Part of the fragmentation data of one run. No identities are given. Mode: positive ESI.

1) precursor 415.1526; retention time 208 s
142.938:100 415.153:34 275.870:12 239.181:11 270.005:10 215.174:10 142.917:9 229.153:9 300.847:9 81.070:7 331.211:7 270.117:7 337.060:7 307.108:6 356.967:6 357.174:6 173.120:6 274.224:6 222.896:6 280.211:6 201.172:6 308.887:6 413.150:6 160.947:5 167.030:5 359.083:5 389.123:5

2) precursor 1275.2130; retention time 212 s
1275.229:100 1154.949:88 1223.009:88 1200.363:82 1251.667:82 204.132:77 1185.563:77 410.711:73 1223.734:72 1133.914:67 1203.287:67 1250.949:67 1223.187:65 1272.350:65 659.384:63 1234.536:63 476.171:62 617.283:60 644.010:60 768.002:60 1074.444:60 1271.642:60 469.211:58 611.840:58 736.376:58 761.396:58 1177.796:58 1210.684:58

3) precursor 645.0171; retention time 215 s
645.015:100 622.029:97 327.941:84 543.073:76 542.937:70 462.938:56 468.942:56 484.918:52 585.208:51 439.043:49 284.875:48 464.897:46 237.145:44 522.892:43 346.866:41 516.764:33 428.891:32 467.927:32 492.940:32 535.950:32 253.091:30 435.916:30 590.198:29 543.204:27 194.024:25 386.975:25 643.232:25

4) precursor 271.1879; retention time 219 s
271.188:100 195.137:14 99.987:6 188.922:3 153.089:3

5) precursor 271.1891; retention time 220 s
271.186:100 255.165:30 256.262:20 169.100:19 224.203:15 242.925:15 123.112:8

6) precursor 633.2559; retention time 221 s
633.260:100 299.141:38 427.142:16 429.163:10 301.104:10 347.033:9 300.142:8 224.870:8 631.242:7 467.198:7 472.920:6 572.223:6 201.073:6 341.075:6 207.088:6 207.111:6 485.192:6 309.119:6 317.109:6 588.976:6 289.106:5 395.196:5 503.071:5 189.099:5 231.020:5 271.145:5 322.145:5 519.199:5 214.082:5 266.121:5 508.949:5 312.108:5 533.056:4 551.005:4 284.141:4 363.127:4

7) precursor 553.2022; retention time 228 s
553.201:100 377.175:34 487.189:17 390.140:10 266.112:9 116.035:9 147.119:8 331.162:8 269.124:8 534.836:7 343.167:7 378.255:7 221.001:6 510.997:6 543.997:6 349.172:6 378.177:6 474.792:6 487.275:6 229.917:6 509.821:6 488.191:5 465.101:5 494.295:5 359.166:5 405.824:5 516.309:5 230.954:4 458.970:4 454.004:4 482.825:4 161.095:4 320.851:4 464.179:4 378.021:4 509.230:3

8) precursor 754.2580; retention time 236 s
584.267:100 299.136:75 450.112:39 468.121:26 586.267:21 736.245:21 300.142:20 451.117:20 286.132:17 583.721:15 449.944:15 738.264:14 140.066:13 298.926:13 224.104:13 284.100:12 540.254:12 582.765:12 624.372:11 627.229:11 585.270:11 287.016:11 754.258:11 142.096:10 317.082:10 330.120:10 436.958:9 511.228:9 452.125:9 613.019:9 586.765:8 331.106:8 584.197:8 585.371:8 751.177:8 707.044:7

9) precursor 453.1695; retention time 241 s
453.164:100 156.947:15 289.077:14 338.010:12 369.278:10 362.698:8 451.325:7 306.771:6 428.943:5

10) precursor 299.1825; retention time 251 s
299.185:100 253.176:12 133.105:9 123.121:9 284.294:9 156.152:7 245.171:7 197.080:6 212.911:4

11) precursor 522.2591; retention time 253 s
522.252:100 385.278:48 461.200:47 481.225:27 185.988:19 133.100:18 167.985:18 354.282:17 401.271:15 508.271:14 463.207:14 192.964:13 167.085:13 386.276:12 172.123:12 350.267:11 173.092:11 149.102:11 289.075:11 369.258:11 368.111:11 361.266:10 199.108:10 241.196:9 460.785:9 478.289:9 497.198:9 428.270:9 171.118:8 163.146:8 205.114:8 403.939:8 427.173:8 501.108:8 293.223:8 159.115:7

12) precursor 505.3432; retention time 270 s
505.348:100 210.025:13 487.340:12 337.273:11 421.024:11 352.956:11 369.266:11 139.051:11 360.974:10 434.176:10 338.204:9 241.916:9 370.759:9 409.111:9 469.306:8 290.178:8 390.219:8 278.900:7 445.217:7 503.340:7 439.184:6 279.235:6 441.249:6 309.236:6 502.352:5

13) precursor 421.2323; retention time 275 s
419.176:100 219.221:52 221.056:51 381.222:49 146.983:48 419.232:43 323.202:39 228.958:38 236.044:32 242.878:28 175.033:27 284.064:26 381.335:26 342.093:24 384.155:24 419.113:22 385.166:21 404.285:21 377.318:20 376.864:19 191.039:18 340.778:18

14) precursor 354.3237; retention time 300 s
331.303:100 332.299:28 313.296:27 295.285:20 317.259:20 217.089:15 75.027:15 148.083:14 295.260:14 300.273:14 332.883:14 99.064:13 121.067:13 80.948:13 133.976:13 251.206:12 113.080:12 349.898:11 131.082:11 349.322:11 139.143:11 155.061:11 229.199:10 111.115:10 117.072:10 135.116:10 293.268:9 307.261:9 236.166:9 314.300:9 257.232:8 333.306:8 350.316:8 310.140:8 169.082:7 223.024:7

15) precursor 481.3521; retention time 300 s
481.348:100 479.371:46 339.252:36 401.320:10 447.356:10 258.127:9 406.364:9 319.258:9 388.329:9 303.324:9 318.912:9 429.376:9 321.237:8 172.119:8 387.327:8 406.333:8 431.356:8 461.312:8 199.145:8 244.903:8 268.816:8 405.331:8 411.401:8 420.815:8 479.332:8 153.093:7 260.135:7 424.364:7 285.155:7 343.237:7 460.964:7 151.113:7 152.058:7 252.883:7 239.149:7 463.325:7

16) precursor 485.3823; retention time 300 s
482.352:100 405.339:67 387.326:65 299.263:56 467.371:52 416.822:42 246.233:40 335.336:39 302.257:38 448.802:37 403.356:35 80.949:34 109.063:34 207.005:34 354.217:33 279.822:32 425.329:32 432.347:32 471.346:32 199.145:31 307.265:30 414.343:30 174.112:29 216.920:29 423.347:29 442.900:29 215.103:28 281.245:28 402.344:28 217.160:27 260.245:27 291.228:27 125.033:26 153.122:26 260.140:26 261.220:26

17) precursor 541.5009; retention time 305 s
541.503:100 524.506:16 274.220:15 164.074:13 483.287:13 520.402:13 184.899:12 331.294:12 505.432:12 203.885:11 205.051:10 359.364:10 538.116:9 262.148:9 458.401:9 377.299:9 380.318:9 223.130:9 473.201:9 259.130:8 523.462:8 284.297:8 318.204:8 480.225:8 539.237:8 467.391:8 379.250:7 427.317:7 171.131:7 283.002:7 415.175:7 476.988:7 487.414:7 523.505:7 139.143:7 451.141:7

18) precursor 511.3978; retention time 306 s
509.382:100 493.381:13 345.279:11 339.245:9 475.377:9 119.086:8 97.104:8 327.259:7 355.286:7 93.068:6 283.261:6 335.005:6 256.266:6 281.098:6 494.391:6 508.235:6 373.682:5 251.203:5 354.322:5 187.153:5 473.353:5 248.168:5 508.446:5 83.085:5 453.386:5 87.080:5 113.096:5 279.229:5 325.158:5 508.359:5 175.149:5 149.053:5 478.403:4 182.955:4 219.166:4 301.228:4

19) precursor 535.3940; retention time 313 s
535.400:100 533.383:60 339.249:31 501.395:23 279.237:12 371.291:11 319.227:11 255.161:11 395.299:11 113.098:10 521.413:10 128.075:10 187.136:10 299.306:10 235.205:9 321.219:9 277.217:9 377.268:9 435.362:9 379.283:9 470.350:9 516.389:9 83.090:9 358.286:9 411.184:8 231.169:8 359.276:8 437.306:8 519.408:8 100.046:8 343.259:8 281.295:8 312.226:8 135.080:7 247.159:7 147.116:7

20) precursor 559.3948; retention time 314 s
559.400:100 557.377:44 335.232:10 361.237:10 399.211:9 492.377:8 337.237:8 335.332:8 340.256:8 521.351:7 182.969:7 205.157:7 279.229:7 458.402:7 477.316:7 522.425:7 523.345:7 525.390:7 247.163:6 363.244:6 486.235:6 521.432:6 241.175:6 304.253:6 381.845:6 194.085:6 279.160:6 514.422:6 542.378:6 544.478:6 165.162:6 283.048:6 549.103:6 223.170:5 200.856:5 223.877:5

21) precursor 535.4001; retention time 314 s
535.396:100 533.387:42 339.248:42 253.143:19 533.325:18 279.231:15 282.277:15 219.135:14 389.337:13 299.255:10 407.221:10 207.177:9 295.926:9 519.365:8 125.079:8 311.287:8 532.236:8 155.104:8 501.385:8 521.144:8 387.319:8 255.156:8 147.076:7 163.904:7 376.249:7 205.018:7 417.370:7 265.215:7 519.418:7 191.100:6 345.282:6 379.288:6 403.318:6 466.367:6 500.588:6 191.007:6

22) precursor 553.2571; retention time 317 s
553.254:100 239.160:12 277.221:10 550.637:8 337.273:7 267.202:6 111.078:6 511.260:6 550.675:6 373.312:5 511.350:5 551.369:5 551.645:5 165.166:5 287.225:5 361.231:5 301.032:5 370.250:5 513.334:5 99.081:5 539.379:5 384.753:4 448.540:4 213.159:4 533.367:4 497.420:4 519.419:4 359.259:4 551.310:4 389.251:4 495.334:4 446.924:3 326.247:3 394.334:3 421.357:3 551.605:3

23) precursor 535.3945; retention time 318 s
535.399:100 339.253:95 277.221:26 533.376:25 215.030:14 172.994:12 331.252:11 503.412:10 113.098:10 249.262:10 270.191:10 533.271:10 157.122:10 501.383:10 519.399:10 213.005:9 284.186:9 296.245:9 83.086:9 393.259:9 521.423:9 235.169:9 371.307:9 403.363:9 345.280:8 195.145:8 495.344:8 155.110:8 239.162:8 281.174:8 321.237:8 361.277:8 455.382:8 179.145:8 379.283:8 475.382:8

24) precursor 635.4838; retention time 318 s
635.484:100 633.465:84 327.161:11 375.231:8 566.360:7 578.360:7 192.113:7 300.913:7 595.410:7 614.250:7 347.105:6 318.213:6 415.352:6 593.331:6 633.397:6 465.332:6 167.037:5 355.212:5 396.156:5 337.043:5 359.309:5 572.477:5 293.178:5 399.172:5 594.342:5 223.025:5 277.252:5 339.246:5 340.185:5 486.163:5 497.245:5 404.356:5 448.206:5 503.216:5 536.384:5 453.203:4

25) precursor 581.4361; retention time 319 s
581.440:100 579.359:27 579.413:18 279.232:16 421.320:11 538.313:11 205.191:11 221.008:10 279.094:10 152.111:10 303.275:10 349.140:10 537.140:9 277.218:9 301.157:9 503.403:9 565.452:9 297.121:8 339.260:8 236.230:8 317.203:8 548.292:8 447.315:8 497.394:8 522.320:8 359.216:7 451.239:7 375.323:7 419.383:7 543.482:7 563.419:7 361.242:7 554.319:7 331.184:6 343.203:6 477.364:6

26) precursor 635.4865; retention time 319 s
635.486:100 633.470:87 614.458:9 318.218:8 593.312:7 580.332:6 203.105:6 557.255:6 196.098:6 583.364:6 339.241:6 585.435:6 275.261:5 589.348:5 142.091:5 574.966:5 200.990:5 541.475:5 597.342:5 351.173:5 587.626:5 599.367:5 430.767:5 277.222:5 304.933:5 533.404:5 560.583:5 261.217:4 340.247:4 367.171:4 315.233:4 429.195:4 572.357:4 633.935:4 221.085:4 233.026:4

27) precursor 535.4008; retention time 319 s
535.395:100 521.428:28 339.247:25 533.377:21 283.191:15 391.359:14 503.400:12 519.397:12 129.052:11 242.117:7 245.224:7 279.239:7 343.256:7 173.132:7 361.275:6 533.335:6 483.390:6 485.398:6 513.743:6 349.280:6 497.393:6 462.177:6 149.094:6 186.131:6 207.171:6 258.119:6 281.861:6 307.263:6 101.067:5 135.084:5 223.177:5 375.350:5 185.128:5 503.439:5 169.163:5 344.260:5

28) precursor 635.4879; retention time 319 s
635.480:100 633.466:69 189.005:11 343.137:8 632.465:8 595.334:8 489.379:7 460.749:7 431.370:6 339.185:6 594.350:6 492.356:6 463.187:6 519.315:6 155.008:5 455.320:5 508.306:5 401.127:5 339.252:5 533.383:5 537.368:5 590.303:5 598.529:5 332.185:5 563.280:5 199.160:4 599.422:4 604.365:4 631.452:4 572.351:4 599.354:4 633.139:4 453.227:4 609.382:4 615.476:4 340.248:4

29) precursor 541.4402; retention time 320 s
503.410:100 521.416:67 522.429:47 391.353:30 505.426:25 129.053:25 111.114:21 333.276:20 347.298:19 139.111:19 263.238:18 394.374:18 380.294:18 504.416:18 357.277:15 137.138:15 247.210:15 375.357:15 379.275:15 274.270:14 241.190:14 221.151:13 260.131:13 485.398:13 153.133:13 123.121:12 362.275:12 163.146:12 365.266:12 186.154:11 245.223:11 307.259:11 486.391:11 389.332:11 119.092:11 229.157:11

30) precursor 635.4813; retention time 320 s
635.487:100 633.463:39 632.444:20 595.331:14 503.125:7 247.042:7 597.376:6 570.335:6 592.423:6 625.306:6 287.149:6 601.410:6 505.340:6 568.325:6 559.303:5 410.319:5 530.624:5 539.596:5 551.283:5 633.788:5 345.146:5 419.323:5 509.371:5 251.124:5 384.157:5 513.298:5 321.226:4 461.300:4 579.364:4 596.556:4 600.317:4 275.075:4 307.257:4 357.137:4 515.257:4 267.126:4

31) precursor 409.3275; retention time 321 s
409.331:100 289.263:12 155.028:9 265.251:9 373.294:8 264.271:7 135.115:7 407.172:7 259.247:7 320.229:7 371.322:6 300.050:6 220.886:5 271.079:5 407.313:4 384.067:4 251.195:4

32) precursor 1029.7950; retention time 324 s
561.414:100 562.415:38 491.363:16 492.376:14 559.396:8 583.399:8 564.422:7 563.425:7 489.360:7 565.423:4 490.354:3 513.378:3 561.335:3 560.402:3 566.396:3 584.404:3 595.346:3 411.779:2 181.124:2 254.142:2 535.332:2 577.356:2 183.030:2 585.408:2 787.299:2 391.313:2 509.961:2 578.373:2

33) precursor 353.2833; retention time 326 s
331.302:100 313.292:54 332.301:54 337.311:37 142.162:36 147.082:34 212.199:34 305.277:33 349.186:31 77.006:29 337.346:28 127.096:26 167.172:25 99.063:24 293.137:24 319.300:24 279.186:23 255.077:22 160.988:22 331.163:21 295.284:20 308.182:20 349.309:20 278.153:19 351.206:19 351.235:19 177.005:18

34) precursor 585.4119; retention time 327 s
361.232:100 585.411:69 362.234:24 583.399:19 277.213:6 565.379:5 435.356:4 284.809:4 582.398:4 571.427:4 363.236:4 175.148:3 309.139:3 385.328:3 443.379:3 541.434:3 440.191:3 505.430:3 257.220:3 275.207:3 312.258:3 569.419:3 263.232:3 267.203:3 270.151:3 551.365:3 97.101:3 319.264:3 522.436:3 99.118:3 169.084:3 245.221:3 361.158:3 546.452:3 583.171:3 233.115:3

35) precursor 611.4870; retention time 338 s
295.227:100 277.216:26 609.336:25 279.231:18 299.259:16 296.233:14 297.249:8 591.468:7 338.244:7 577.472:7 361.225:6 576.474:6 609.409:6 147.112:6 337.233:6 505.417:6 263.245:5 557.493:5 586.596:5 339.297:5 112.059:5 137.097:4 303.233:4 137.131:4 215.177:4 359.260:4 407.361:4 595.494:4 125.132:4 177.160:4 111.111:4 155.144:4 314.244:4 471.346:4 608.439:4 596.450:4

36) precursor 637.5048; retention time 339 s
637.500:100 634.473:43 635.483:31 591.370:6 355.243:6 617.479:5 598.373:5 552.289:4 391.239:4 351.159:4 634.545:4 191.181:4 294.050:4 471.357:4 279.230:4 577.485:4 596.375:3 634.368:3 429.208:3 411.254:3 267.092:3 337.231:3 634.575:3 259.054:3 602.368:3 94.073:3 219.027:3 393.186:3 469.337:3 291.042:3 519.284:3 240.220:3 437.384:3 283.843:3 435.404:3 459.305:3

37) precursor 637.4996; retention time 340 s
637.501:100 635.485:19 634.480:8 337.224:4 339.252:3 354.225:3 300.300:3 311.305:3 635.416:3 333.285:3 544.326:3 163.910:3 466.822:2 191.907:2 615.449:2 192.978:2 359.218:2 617.383:2 305.250:2 598.238:2 590.289:2 602.460:2 337.175:2 304.226:2 590.205:2 633.439:2 575.337:2 619.391:2 267.086:2 333.195:2 444.158:2 604.345:2 253.090:2 255.088:2 292.108:2 471.345:2

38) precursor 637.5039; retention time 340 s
637.503:100 635.481:31 634.471:28 359.210:6 635.429:6 633.460:6 249.106:6 309.201:5 166.992:4 567.258:4 76.936:4 358.180:4 466.422:4 460.374:4 557.018:4 600.414:4 338.164:4 337.167:3 347.146:3 603.286:3 621.982:3 328.947:3 492.052:3 591.358:3 616.996:3 283.279:3 622.345:3 172.977:3 173.007:3 417.366:3 425.140:3 441.739:3 323.258:3 579.230:3 341.154:3 355.246:3

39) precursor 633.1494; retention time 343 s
633.148:100 357.068:14 373.107:6 631.424:6 432.095:4 288.013:4 459.190:4 614.390:4 353.161:4 371.098:4 172.996:4 223.063:4 285.009:4 431.099:4 631.461:4 352.244:3 585.234:3 261.177:3 299.050:3 300.054:3 337.220:3 590.292:3 123.042:3 287.007:3 125.098:3 481.316:3 631.346:3 287.277:3 300.080:3 327.157:3 356.068:3 617.527:3 226.044:3 301.058:3 353.228:3 355.241:3

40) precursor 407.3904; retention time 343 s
405.376:100 405.258:32 360.319:25 405.325:22 111.113:18 235.239:18 157.117:13 95.082:13 165.135:12 373.312:12 165.163:12 292.249:12 187.149:11 97.105:11 107.082:11 314.009:11 157.000:10 407.389:10 405.184:10 109.098:9 181.156:9 197.048:9 205.169:9 183.208:8 193.158:8 303.269:8 250.267:8 237.110:8 263.232:8 389.337:8 264.277:7 291.315:7 303.068:7 365.220:7 204.184:6 279.230:6

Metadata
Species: Homo sapiens
Instrument: maXis
Title: DrugMetabolism
Repository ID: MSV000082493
